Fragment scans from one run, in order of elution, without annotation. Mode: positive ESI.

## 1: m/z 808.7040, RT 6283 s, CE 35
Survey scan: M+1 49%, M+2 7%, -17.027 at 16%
intense [above 50% of base peak]: 419.460
moderate [10-50%]: 646.871 / 635.581 / 630.689 / 575.405 / 551.551 / 764.634 / 533.549 / 661.641 / 331.311 / 495.363 / 791.030 / 773.793 / 708.380 / 264.113 / 634.737 / 613.494 / 407.320 / 580.188 / 557.662 / 503.539 / 664.683

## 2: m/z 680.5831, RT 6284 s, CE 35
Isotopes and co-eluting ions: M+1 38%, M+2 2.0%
intense [above 50% of base peak]: 575.518 / 381.324 / 383.329 / 407.357
moderate [10-50%]: 409.432 / 663.589
faint [below 10%]: 547.390 / 435.518 / 263.251 / 662.720 / 245.272 / 620.118 / 411.502 / 630.642 / 613.619 / 367.350 / 319.300

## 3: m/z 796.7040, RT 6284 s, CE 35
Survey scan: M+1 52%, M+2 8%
intense [above 50% of base peak]: 467.480 / 747.619 / 468.384
moderate [10-50%]: 507.516 / 493.541 / 508.402 / 279.326 / 575.669 / 491.517 / 602.642 / 523.486 / 514.361 / 746.517 / 615.793 / 617.691 / 519.373 / 549.772 / 730.000 / 465.244 / 509.447 / 480.473 / 521.299

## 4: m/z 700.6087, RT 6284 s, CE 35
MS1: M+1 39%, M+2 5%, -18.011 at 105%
intense [above 50% of base peak]: 551.502
moderate [10-50%]: 409.398
faint [below 10%]: 683.236 / 427.354 / 552.437 / 682.079 / 437.482 / 364.359 / 491.131 / 355.438 / 553.533 / 577.179 / 549.575 / 495.148 / 665.005

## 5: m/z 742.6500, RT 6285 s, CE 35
intense [above 50% of base peak]: 601.533
faint [below 10%]: 523.562 / 693.432 / 411.355 / 437.511

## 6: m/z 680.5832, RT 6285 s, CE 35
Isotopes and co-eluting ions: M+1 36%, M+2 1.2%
intense [above 50% of base peak]: 575.475 / 383.424 / 381.319
moderate [10-50%]: 407.417 / 409.364 / 663.668
faint [below 10%]: 547.545 / 662.851 / 435.343 / 648.742 / 319.310 / 645.703 / 263.259 / 221.188 / 411.176 / 597.316

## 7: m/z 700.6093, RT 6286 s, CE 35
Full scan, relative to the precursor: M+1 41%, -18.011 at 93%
intense [above 50% of base peak]: 551.508
moderate [10-50%]: 409.432 / 683.472
faint [below 10%]: 427.443 / 552.636 / 364.356 / 426.705 / 682.768 / 355.339 / 313.168 / 664.891 / 537.423 / 437.411 / 665.764 / 523.634 / 681.739 / 264.957 / 491.104 / 300.948 / 565.442 / 553.589 / 656.123

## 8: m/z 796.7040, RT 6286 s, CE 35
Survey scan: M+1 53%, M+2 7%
intense [above 50% of base peak]: 593.425 / 616.691 / 467.763
moderate [10-50%]: 493.405 / 495.211 / 565.547 / 585.880 / 575.452 / 633.712 / 728.365 / 280.273 / 618.963 / 690.428 / 778.754 / 508.474 / 540.626 / 618.141 / 592.716 / 381.315 / 634.923 / 747.754 / 615.685

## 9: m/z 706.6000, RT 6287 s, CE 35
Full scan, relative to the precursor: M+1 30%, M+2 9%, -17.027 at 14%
intense [above 50% of base peak]: 601.649 / 573.536 / 689.661 / 407.386 / 409.353
moderate [10-50%]: 671.586 / 449.507 / 689.051 / 411.387 / 574.428 / 551.530 / 545.531 / 433.263
faint [below 10%]: 450.422 / 552.444 / 461.327 / 421.333 / 355.352 / 319.326 / 517.508 / 561.847 / 261.172

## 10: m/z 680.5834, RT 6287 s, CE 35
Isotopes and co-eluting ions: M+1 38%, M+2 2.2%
intense [above 50% of base peak]: 575.504 / 383.386 / 381.395
moderate [10-50%]: 407.362 / 409.368 / 663.394
faint [below 10%]: 435.451 / 547.555 / 263.233 / 411.447 / 645.518 / 662.390 / 661.412 / 245.306 / 437.507 / 237.201 / 423.294

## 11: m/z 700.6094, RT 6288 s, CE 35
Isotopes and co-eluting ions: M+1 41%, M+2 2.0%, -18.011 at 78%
intense [above 50% of base peak]: 551.534
moderate [10-50%]: 409.395 / 683.269 / 427.173
faint [below 10%]: 552.574 / 490.972 / 665.119 / 364.440 / 437.378 / 425.397 / 523.619 / 355.234 / 433.212 / 601.465 / 313.202 / 566.330 / 264.887 / 639.229 / 657.470 / 664.380 / 287.115 / 257.016

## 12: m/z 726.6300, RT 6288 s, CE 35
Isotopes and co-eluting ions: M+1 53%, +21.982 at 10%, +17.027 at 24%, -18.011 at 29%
intense [above 50% of base peak]: 577.540
moderate [10-50%]: 549.517 / 453.346 / 435.411 / 427.332
faint [below 10%]: 551.531 / 409.422 / 578.550 / 691.152 / 709.573 / 481.583 / 523.136 / 694.386 / 611.378 / 575.670 / 445.877 / 418.082 / 655.902 / 327.139 / 579.651 / 623.768 / 639.387

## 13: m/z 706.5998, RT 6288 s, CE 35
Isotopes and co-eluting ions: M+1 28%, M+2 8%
intense [above 50% of base peak]: 601.598 / 689.602 / 573.509 / 409.400
moderate [10-50%]: 449.420 / 407.304 / 671.575 / 574.553 / 411.448 / 551.600 / 545.609
faint [below 10%]: 433.304 / 435.525 / 552.571 / 687.736 / 517.418 / 461.502 / 261.282 / 337.232 / 383.257 / 489.351 / 421.451

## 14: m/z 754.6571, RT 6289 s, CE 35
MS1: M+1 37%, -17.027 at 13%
intense [above 50% of base peak]: 736.731 / 720.830 / 551.713 / 711.867
moderate [10-50%]: 549.683 / 548.889 / 584.741 / 482.311 / 680.168 / 666.068 / 671.775 / 667.547 / 271.197 / 626.004 / 471.270 / 496.525 / 500.592
faint [below 10%]: 367.410 / 547.672 / 373.447

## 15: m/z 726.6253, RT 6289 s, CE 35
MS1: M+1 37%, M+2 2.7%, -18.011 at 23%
intense [above 50% of base peak]: 577.598
moderate [10-50%]: 549.559 / 409.332 / 435.391 / 427.363
faint [below 10%]: 453.404 / 551.490 / 708.471 / 578.613 / 481.457 / 425.438 / 313.310 / 426.745 / 523.556 / 579.701 / 437.410 / 381.221 / 593.434 / 537.631 / 563.312 / 695.563 / 439.282

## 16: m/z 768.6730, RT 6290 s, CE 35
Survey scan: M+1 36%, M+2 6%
intense [above 50% of base peak]: 439.351 / 467.573 / 719.521 / 495.553 / 603.574 / 737.167
moderate [10-50%]: 627.644 / 549.459 / 621.684 / 481.537 / 463.256 / 575.599 / 750.620 / 453.473 / 509.447 / 565.520 / 480.384 / 751.829 / 465.536 / 547.347 / 591.326 / 521.278

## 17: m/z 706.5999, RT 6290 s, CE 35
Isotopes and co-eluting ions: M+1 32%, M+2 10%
intense [above 50% of base peak]: 601.580 / 689.637 / 573.506 / 409.375
moderate [10-50%]: 407.432 / 449.417 / 671.590 / 411.320 / 574.527 / 433.430
faint [below 10%]: 551.597 / 545.500 / 461.424 / 552.632 / 450.538 / 688.783 / 591.585 / 421.231 / 263.208 / 618.765 / 491.388 / 477.252

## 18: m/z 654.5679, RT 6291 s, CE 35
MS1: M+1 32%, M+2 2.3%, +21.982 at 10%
intense [above 50% of base peak]: 549.551 / 355.331
moderate [10-50%]: 383.422 / 409.391 / 381.382 / 637.480
faint [below 10%]: 353.338 / 411.495 / 577.475 / 521.141 / 327.177 / 635.829 / 237.197 / 401.371 / 591.481

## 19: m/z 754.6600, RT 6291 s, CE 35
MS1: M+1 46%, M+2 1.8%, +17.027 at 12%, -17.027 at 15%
intense [above 50% of base peak]: 609.767 / 721.938 / 484.583 / 694.740 / 613.588 / 584.572
moderate [10-50%]: 698.595 / 495.169 / 754.651 / 481.257 / 704.881 / 735.734 / 736.939 / 482.386 / 547.563 / 599.053 / 439.504 / 518.326 / 448.376 / 566.733 / 718.411 / 593.368

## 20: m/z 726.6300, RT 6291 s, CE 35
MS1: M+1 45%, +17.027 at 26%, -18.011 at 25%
intense [above 50% of base peak]: 577.547
moderate [10-50%]: 549.409 / 453.362 / 578.555 / 435.440 / 551.573 / 409.486
faint [below 10%]: 481.341 / 709.139 / 707.899 / 390.347 / 463.416 / 427.281 / 439.515 / 690.523 / 550.376 / 563.602 / 523.647 / 408.282 / 467.653 / 637.558 / 593.828

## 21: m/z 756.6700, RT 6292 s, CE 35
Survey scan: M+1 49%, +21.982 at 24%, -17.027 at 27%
intense [above 50% of base peak]: 275.245 / 482.889 / 475.423 / 683.391 / 615.386 / 626.662 / 373.268 / 454.358 / 673.421
moderate [10-50%]: 235.194 / 585.625 / 436.749 / 684.823 / 652.441 / 250.234 / 487.369 / 463.196 / 657.509 / 583.860 / 720.416 / 685.476 / 529.350

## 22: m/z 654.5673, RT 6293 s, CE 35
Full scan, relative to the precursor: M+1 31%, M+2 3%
intense [above 50% of base peak]: 549.542 / 355.332
moderate [10-50%]: 383.387 / 409.467 / 381.323 / 637.271
faint [below 10%]: 411.267 / 353.351 / 384.260 / 577.708 / 623.335 / 401.130 / 635.837 / 605.309 / 619.696 / 313.306 / 341.343

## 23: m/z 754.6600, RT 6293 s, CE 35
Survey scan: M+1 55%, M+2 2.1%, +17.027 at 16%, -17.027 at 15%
intense [above 50% of base peak]: 549.594 / 577.706 / 453.356 / 605.641
moderate [10-50%]: 509.563 / 591.900 / 579.614 / 639.711 / 736.398 / 537.400 / 645.667 / 551.564 / 523.925 / 607.763 / 241.942 / 719.294 / 437.482 / 435.215 / 680.393 / 565.440 / 613.632 / 425.471

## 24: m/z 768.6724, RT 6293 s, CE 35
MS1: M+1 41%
intense [above 50% of base peak]: 719.702
moderate [10-50%]: 651.514 / 644.475 / 441.095 / 698.767 / 568.607 / 549.856 / 465.785 / 611.617 / 572.624 / 615.522 / 681.841 / 498.681 / 706.616 / 605.500 / 551.200
faint [below 10%]: 587.477 / 694.003 / 417.661 / 645.156 / 389.185 / 577.870

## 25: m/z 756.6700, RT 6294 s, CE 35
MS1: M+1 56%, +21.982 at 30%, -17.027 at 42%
intense [above 50% of base peak]: 425.369
moderate [10-50%]: 453.286 / 411.417 / 451.383 / 568.597 / 700.642 / 615.325 / 483.446 / 724.827 / 550.653 / 439.398 / 465.479 / 593.711 / 626.587 / 249.155
faint [below 10%]: 279.296 / 509.591 / 474.371 / 565.391 / 427.435 / 443.289 / 469.405

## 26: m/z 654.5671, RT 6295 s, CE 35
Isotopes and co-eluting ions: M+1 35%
intense [above 50% of base peak]: 549.591 / 355.329
moderate [10-50%]: 409.403 / 383.300 / 381.311 / 637.443
faint [below 10%]: 636.769 / 411.385 / 384.188 / 577.482 / 390.405 / 437.484 / 327.305 / 635.470 / 623.653 / 619.283

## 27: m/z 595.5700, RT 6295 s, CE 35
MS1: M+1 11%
intense [above 50% of base peak]: 576.709
moderate [10-50%]: 577.706 / 535.390 / 536.397
faint [below 10%]: 330.266 / 578.709 / 313.272 / 331.313 / 567.410 / 340.422 / 560.797 / 295.211 / 566.299 / 463.120

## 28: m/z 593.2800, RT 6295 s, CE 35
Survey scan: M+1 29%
intense [above 50% of base peak]: 533.360
moderate [10-50%]: 534.372
faint [below 10%]: 565.454 / 575.391 / 547.485 / 564.455 / 473.485 / 561.440

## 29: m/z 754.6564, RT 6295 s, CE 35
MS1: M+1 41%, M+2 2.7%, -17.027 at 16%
intense [above 50% of base peak]: 738.331 / 287.160 / 507.420 / 536.564 / 553.355
moderate [10-50%]: 583.488 / 453.385 / 475.507 / 490.237 / 697.789 / 610.863 / 672.534 / 477.310 / 615.692 / 523.427 / 348.281 / 495.409 / 263.984 / 290.259 / 483.436 / 339.787 / 585.633

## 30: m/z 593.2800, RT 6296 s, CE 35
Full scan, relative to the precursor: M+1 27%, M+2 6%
intense [above 50% of base peak]: 533.358
moderate [10-50%]: 534.408
faint [below 10%]: 565.478 / 575.318 / 547.524 / 561.387 / 473.444 / 564.530 / 492.421 / 461.460 / 515.252 / 566.454

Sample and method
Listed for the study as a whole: food metagenome, blank sample
Acquired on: LTQ-FT (Thermo Fisher Scientific)
Sample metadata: food: Cheeses (processed); organism: food metagenome
Data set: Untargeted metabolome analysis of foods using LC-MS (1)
